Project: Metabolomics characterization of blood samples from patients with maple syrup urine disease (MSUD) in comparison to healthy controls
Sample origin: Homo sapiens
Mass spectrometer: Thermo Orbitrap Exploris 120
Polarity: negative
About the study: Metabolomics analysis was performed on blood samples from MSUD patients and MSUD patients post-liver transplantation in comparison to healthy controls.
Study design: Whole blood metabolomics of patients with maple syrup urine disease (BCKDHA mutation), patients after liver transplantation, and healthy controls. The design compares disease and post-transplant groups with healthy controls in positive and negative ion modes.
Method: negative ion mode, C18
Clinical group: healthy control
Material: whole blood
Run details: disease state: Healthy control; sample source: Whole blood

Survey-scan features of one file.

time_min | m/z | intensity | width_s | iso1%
1.78 | 127.1128 | 2.9e5 | 2 | -
1.78 | 245.0489 | 1.1e5 | 2 | -
1.78 | 201.0235 | 5.7e4 | 2 | -
1.78 | 217.0176 | 5.7e4 | 2 | -
1.79 | 254.6229 | 4.2e5 | 2 | 45
1.79 | 224.0928 | 2.4e5 | 2 | -
1.79 | 245.1395 | 1.5e5 | 3 | -
1.79 | 311.6659 | 1.5e5 | 1 | -
1.79 | 202.9499 | 1.0e5 | 14 | -
1.79 | 624.3392 | 9.0e4 | 2 | -
1.79 | 510.2535 | 8.2e4 | 1 | -
1.79 | 389.1970 | 8.0e4 | 8 | -
1.79 | 632.2479 | 7.8e4 | 5 | -
1.79 | 578.2375 | 7.2e4 | 10 | -
1.79 | 508.1352 | 6.6e4 | 8 | -
1.79 | 406.1644 | 6.1e4 | 2 | -
1.79 | 347.2075 | 5.8e4 | 2 | -
1.79 | 855.3463 | 5.6e4 | 4 | -
1.79 | 582.2689 | 1.8e5 | 4 | -
1.79 | 331.1338 | 1.6e5 | 2 | -
1.79 | 562.2431 | 1.5e5 | 8 | -
1.79 | 257.1395 | 1.5e5 | 6 | -
1.79 | 383.1534 | 7.3e4 | 1 | -
1.79 | 226.1278 | 6.9e4 | 29 | -
1.79 | 223.0070 | 6.4e4 | 2 | -
1.80 | 227.1289 | 3.3e5 | 5 | 15
1.80 | 215.1289 | 2.6e5 | 3 | -
1.80 | 553.1385 | 1.3e5 | 6 | -
1.80 | 618.3073 | 1.3e5 | 3 | -
1.80 | 203.1077 | 1.1e5 | 1 | -
1.80 | 401.2181 | 1.0e5 | 7 | -
1.80 | 255.1602 | 9.4e4 | 12 | -
1.80 | 498.1916 | 8.8e4 | 2 | -
1.80 | 624.2430 | 7.2e4 | 5 | -
1.80 | 274.1119 | 6.9e4 | 2 | -
1.80 | 165.1285 | 5.7e4 | 3 | -
1.80 | 197.1183 | 3.2e5 | 2 | -
1.80 | 195.1026 | 1.4e5 | 3 | -
1.80 | 342.1014 | 9.4e4 | 1 | -
1.80 | 99.0451 | 8.7e4 | 9 | -
1.80 | 468.1876 | 7.5e4 | 6 | -
1.80 | 174.0242 | 7.2e4 | 35 | -
1.80 | 570.2488 | 6.6e4 | 8 | -
1.80 | 472.2117 | 6.0e4 | 3 | -
1.80 | 130.9473 | 5.7e4 | 2 | -
1.81 | 142.9249 | 6.8e5 | 29 | -
1.81 | 205.9424 | 3.0e5 | 21 | 19
1.81 | 502.2230 | 2.9e5 | 2 | 27
1.81 | 301.2021 | 1.7e5 | 2 | -
1.81 | 283.1551 | 1.5e5 | 6 | -
1.81 | 213.0225 | 9.9e4 | 2 | -
1.81 | 440.1777 | 8.1e4 | 6 | -
1.81 | 213.1132 | 5.6e5 | 2 | 15
1.81 | 141.9286 | 1.9e5 | 29 | -
1.81 | 265.1116 | 1.8e5 | 2 | -
1.81 | 352.0860 | 1.7e5 | 2 | -
1.81 | 297.1344 | 1.6e5 | 4 | -
1.81 | 160.9319 | 8.5e4 | 2 | -
1.81 | 501.1799 | 7.1e4 | 5 | -
1.81 | 180.0666 | 5.5e4 | 2 | -
1.81 | 113.0608 | 5.4e4 | 8 | -
1.82 | 539.1592 | 3.3e5 | 7 | 31
1.82 | 221.1183 | 2.8e5 | 2 | 14
1.82 | 537.1435 | 2.7e5 | 6 | -
1.82 | 263.6282 | 2.1e5 | 2 | 23
1.82 | 610.3001 | 9.6e4 | 4 | -
1.82 | 206.9408 | 8.4e4 | 15 | -
1.82 | 317.1606 | 6.5e4 | 11 | -
1.82 | 383.2076 | 7.5e5 | 7 | 21
1.82 | 369.2282 | 5.3e5 | 8 | 26
1.82 | 483.1329 | 3.9e5 | 6 | 28
1.82 | 173.1183 | 3.6e5 | 2 | -
1.82 | 241.1445 | 1.4e5 | 7 | -
1.82 | 481.1173 | 1.3e5 | 8 | -
1.82 | 182.9886 | 9.2e4 | 5 | -
1.82 | 138.0197 | 8.5e4 | 4 | -
1.82 | 249.1132 | 8.0e4 | 2 | -
1.82 | 337.1330 | 8.0e4 | 2 | -
1.82 | 100.9357 | 6.8e4 | 3 | -
1.82 | 307.1224 | 6.3e4 | 1 | -
1.82 | 682.3207 | 6.3e4 | 4 | -
1.82 | 567.2771 | 5.4e4 | 6 | -
1.82 | 391.2126 | 5.0e5 | 7 | 27
1.82 | 216.1063 | 1.7e5 | 2 | -
1.82 | 601.3231 | 9.5e4 | 2 | -
1.82 | 528.2636 | 8.6e4 | 2 | -
1.82 | 445.2444 | 7.9e4 | 5 | -
1.82 | 432.2239 | 6.9e4 | 8 | -
1.82 | 96.0203 | 6.7e4 | 80 | -
1.82 | 686.2963 | 6.3e4 | 4 | -
1.82 | 224.1373 | 5.7e4 | 3 | -
1.82 | 172.1166 | 5.6e4 | 2 | -
1.82 | 155.1078 | 5.5e4 | 3 | -
1.83 | 259.1122 | 7.2e5 | 2 | 14
1.83 | 205.1234 | 5.5e5 | 2 | 13
1.83 | 199.1339 | 4.5e5 | 2 | 13
1.83 | 257.1759 | 4.1e5 | 2 | 14
1.83 | 608.2481 | 2.7e5 | 3 | 28
1.83 | 169.0870 | 2.5e5 | 8 | -
1.83 | 469.1533 | 1.8e5 | 5 | 31
1.83 | 446.2036 | 1.6e5 | 6 | -
1.83 | 462.2279 | 1.3e5 | 2 | -
1.83 | 359.0374 | 1.1e5 | 2 | -
1.83 | 413.2545 | 1.1e5 | 5 | -
1.83 | 531.1539 | 9.4e4 | 4 | -
1.83 | 538.1462 | 9.4e4 | 5 | -
1.83 | 526.2787 | 7.5e4 | 4 | -
1.83 | 129.0921 | 7.4e4 | 4 | -
1.83 | 357.1555 | 6.9e4 | 4 | -
1.83 | 343.1399 | 6.3e4 | 2 | -
1.83 | 275.1500 | 6.0e4 | 4 | -
1.83 | 535.1276 | 5.6e4 | 4 | -
1.83 | 444.1876 | 5.3e4 | 8 | -
1.83 | 580.2530 | 2.2e5 | 5 | 33
1.83 | 566.2744 | 1.8e5 | 7 | -
1.83 | 517.1748 | 1.7e5 | 3 | 25
1.83 | 136.0404 | 1.4e5 | 4 | -
1.83 | 588.2583 | 1.2e5 | 8 | 28
1.83 | 165.0408 | 1.1e5 | 2 | -
1.83 | 608.2844 | 9.2e4 | 6 | -
1.83 | 465.2131 | 7.5e4 | 9 | -
1.83 | 233.0853 | 6.9e4 | 2 | -
1.83 | 413.2004 | 6.5e4 | 3 | -
1.83 | 543.1904 | 5.8e4 | 6 | -
1.84 | 500.2073 | 5.2e5 | 2 | 25
1.84 | 329.2335 | 4.6e5 | 2 | 26
1.84 | 590.2739 | 1.5e5 | 8 | -
1.84 | 287.2228 | 1.2e5 | 2 | -
1.84 | 511.1639 | 8.7e4 | 9 | -
1.84 | 109.0156 | 7.2e4 | 27 | -
1.84 | 185.1183 | 3.9e5 | 3 | 10
1.84 | 223.1340 | 2.9e5 | 5 | -
1.84 | 394.2317 | 1.6e5 | 8 | -
1.84 | 311.1865 | 1.1e5 | 5 | -
1.84 | 525.1799 | 1.0e5 | 13 | -
1.84 | 626.3313 | 9.7e4 | 5 | -
1.84 | 236.0962 | 7.9e4 | 2 | -
1.84 | 269.1759 | 7.2e4 | 12 | -
1.84 | 347.1864 | 6.9e4 | 11 | -
1.84 | 456.2239 | 6.8e4 | 7 | -
1.84 | 363.1813 | 5.8e4 | 11 | -
1.85 | 474.2272 | 1.3e5 | 3 | -
1.85 | 427.1431 | 1.2e5 | 5 | -
1.85 | 258.1169 | 1.0e5 | 4 | -
1.85 | 209.1547 | 9.5e4 | 2 | -
1.85 | 527.1955 | 9.2e4 | 4 | -
1.85 | 430.2083 | 4.0e5 | 4 | -
1.85 | 515.1591 | 3.9e5 | 5 | 26
1.85 | 255.6307 | 2.5e5 | 1 | 23
1.85 | 215.1652 | 2.3e5 | 2 | -
1.85 | 165.0921 | 2.3e5 | 3 | -
1.85 | 253.1446 | 2.1e5 | 4 | -
1.85 | 449.1276 | 2.1e5 | 4 | -
1.85 | 269.1395 | 1.1e5 | 9 | -
1.85 | 329.1144 | 9.9e4 | 2 | -
1.85 | 511.1450 | 8.7e4 | 5 | -
1.85 | 465.1437 | 8.3e4 | 5 | -
1.85 | 599.2514 | 7.7e4 | 2 | -
1.85 | 412.1975 | 6.4e4 | 3 | -
1.85 | 461.0658 | 6.2e4 | 2 | -
1.85 | 112.9993 | 5.6e4 | 79 | -
1.86 | 244.9081 | 4.3e5 | 2 | -
1.86 | 246.9052 | 4.0e5 | 2 | -
1.86 | 666.3262 | 1.8e5 | 5 | 37
1.86 | 248.9022 | 1.6e5 | 2 | -
1.86 | 443.2289 | 1.5e5 | 6 | -
1.86 | 411.2198 | 1.5e5 | 2 | -
1.86 | 202.9478 | 1.0e5 | 13 | -
1.86 | 315.1386 | 9.7e4 | 2 | -
1.86 | 428.1928 | 8.0e4 | 7 | -
1.86 | 652.3104 | 6.3e4 | 4 | -
1.86 | 287.1865 | 6.3e4 | 6 | -
1.86 | 393.2283 | 5.5e5 | 8 | -
1.86 | 465.1223 | 2.4e5 | 8 | 27
1.86 | 343.2126 | 2.4e5 | 3 | 19
1.86 | 491.1380 | 2.0e5 | 7 | 33
1.86 | 220.9414 | 1.9e5 | 2 | -
1.86 | 592.2532 | 1.3e5 | 6 | -
1.86 | 268.9830 | 1.1e5 | 2 | -
1.86 | 449.2174 | 1.1e5 | 5 | -
1.86 | 222.9385 | 1.0e5 | 2 | -
1.86 | 281.1393 | 8.1e4 | 6 | -
1.86 | 594.3053 | 7.8e4 | 8 | -
1.86 | 646.3016 | 6.8e4 | 3 | -
1.86 | 390.2133 | 6.7e4 | 4 | -
1.86 | 312.9729 | 6.7e4 | 2 | -
1.87 | 367.1585 | 8.0e5 | 2 | 20
1.87 | 365.1970 | 4.3e5 | 11 | 25
1.87 | 325.2022 | 3.4e5 | 9 | 20
1.87 | 565.2615 | 2.7e5 | 4 | -
1.87 | 448.3070 | 2.6e5 | 2 | 29
1.87 | 411.2388 | 2.1e5 | 11 | 28
1.87 | 431.2119 | 9.8e4 | 4 | -
1.87 | 397.2595 | 9.3e4 | 7 | -
1.87 | 429.2130 | 6.4e4 | 4 | -
1.87 | 521.1484 | 1.5e5 | 6 | -
1.87 | 602.3119 | 1.1e5 | 5 | 40
1.87 | 541.1749 | 1.0e5 | 13 | -
1.87 | 340.1532 | 8.9e4 | 2 | -
1.87 | 153.0921 | 7.2e4 | 9 | -
